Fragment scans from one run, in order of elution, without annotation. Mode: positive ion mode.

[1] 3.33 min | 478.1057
    437.079, 100
    438.082, 24
    478.105, 15

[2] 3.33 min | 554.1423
    303.008, 3
    431.058, 6
    449.073, 21
    450.078, 4
    467.083, 100
    468.086, 18
    472.087, 17
    473.091, 5
    485.095, 6
    490.099, 53
    491.103, 14
    513.115, 22
    514.117, 6

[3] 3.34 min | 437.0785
    64.978, 4
    105.034, 54
    106.037, 3
    204.139, 27
    205.141, 3
    205.790, 3
    236.239, 2
    252.021, 3
    253.755, 2
    268.100, 100
    269.103, 37
    270.096, 75
    271.100, 22
    353.919, 3
    354.978, 10
    395.115, 13
    396.114, 3

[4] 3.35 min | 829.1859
    437.079, 100
    438.082, 17
    478.105, 12
    723.036, 2

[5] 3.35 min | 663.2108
    91.928, 3
    161.194, 3
    402.151, 3
    437.079, 100
    438.081, 16
    478.105, 19
    560.397, 3

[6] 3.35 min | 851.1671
    191.891, 4
    333.314, 4
    338.893, 4
    437.079, 100
    438.082, 20
    478.104, 14
    479.214, 4
    747.524, 5
    795.358, 4

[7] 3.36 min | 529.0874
    60.960, 6
    83.061, 10
    141.990, 6
    261.916, 7
    283.970, 8
    287.270, 6
    354.033, 34
    386.026, 24
    424.690, 6
    465.045, 66
    483.055, 43
    488.062, 100
    489.064, 27
    529.086, 44

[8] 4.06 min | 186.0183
    64.016, 46
    84.960, 8
    88.021, 5
    102.977, 4
    103.050, 6
    104.045, 100
    121.966, 54
    129.030, 7
    144.982, 54
    145.985, 5
    146.060, 30
    146.081, 5

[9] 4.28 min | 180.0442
    56.965, 100
    74.097, 3
    97.991, 56
    98.984, 70
    99.091, 2
    105.034, 64
    106.037, 3
    116.002, 20
    116.972, 23
    120.015, 4
    128.951, 3
    139.018, 35
    139.988, 31
    140.011, 4
    140.068, 45
    169.977, 3

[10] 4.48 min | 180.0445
    56.965, 100
    97.991, 49
    98.984, 63
    99.092, 3
    105.034, 55
    106.037, 4
    113.964, 3
    116.002, 15
    116.972, 28
    120.014, 2
    120.044, 3
    128.950, 3
    139.018, 29
    139.988, 47
    140.011, 7
    140.068, 36
    154.991, 2
    169.977, 6

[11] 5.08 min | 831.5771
    86.096, 31
    121.949, 6
    146.982, 25
    184.073, 100
    185.076, 8
    221.900, 7
    250.745, 7
    251.154, 6
    377.312, 7
    462.301, 6
    698.459, 7

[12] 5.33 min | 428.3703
    55.980, 2
    60.081, 5
    85.029, 100
    91.928, 5
    428.374, 53

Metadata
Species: Rattus norvegicus
Instrument: Q Exactive
Preparation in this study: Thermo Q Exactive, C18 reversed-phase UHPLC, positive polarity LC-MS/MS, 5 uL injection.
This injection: material: plasma; method: C18 RP-UHPLC, Q Exactive, positive mode
